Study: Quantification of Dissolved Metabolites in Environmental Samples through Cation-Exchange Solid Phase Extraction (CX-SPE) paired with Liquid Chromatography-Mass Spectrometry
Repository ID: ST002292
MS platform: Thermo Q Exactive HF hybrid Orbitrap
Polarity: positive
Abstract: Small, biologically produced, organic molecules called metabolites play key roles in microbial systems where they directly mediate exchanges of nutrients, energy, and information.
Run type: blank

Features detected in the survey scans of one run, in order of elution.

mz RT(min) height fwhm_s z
316.175 5.56 1.4e4 13 -
86.097 5.56 1.4e4 19 -
369.101 5.57 2.7e4 36 -
121.076 5.57 1.8e4 28 -
233.915 5.57 1.8e4 44 -
294.133 5.57 1.8e4 39 -
134.096 5.57 1.6e4 6 -
204.124 5.57 1.6e4 18 -
105.045 5.59 1.3e5 17 -
370.233 5.59 1.6e4 16 -
165.138 5.61 1.8e4 22 -
126.077 5.62 2.6e4 6 -
436.342 5.62 2.2e4 57 -
218.211 5.62 2.0e4 10 -
493.327 5.62 1.8e4 46 -
261.121 5.62 1.8e4 22 -
190.097 5.62 1.5e4 8 -
310.310 5.62 1.3e4 5 -
246.133 5.64 1.7e4 7 -
464.992 5.64 1.6e4 7 -
388.211 5.64 1.5e4 10 -
149.014 5.65 2.5e4 56 -
82.053 5.65 1.7e4 40 -
144.081 5.65 1.7e4 18 -
110.080 5.65 1.4e4 9 -
286.201 5.67 2.1e4 11 -
383.133 5.67 1.7e4 21 -
505.120 5.68 3.0e4 85 -
132.066 5.68 2.9e4 32 -
335.978 5.68 2.5e4 23 -
381.109 5.68 1.9e4 20 -
695.145 5.68 1.7e4 7 -
314.017 5.68 1.6e4 7 -
152.118 5.68 1.4e4 12 -
358.162 5.70 2.2e4 84 -
108.068 5.70 1.6e4 9 -
289.248 5.72 1.8e4 8 -
244.118 5.72 1.7e4 15 -
250.941 5.72 1.5e4 5 -
302.138 5.73 1.6e4 11 -
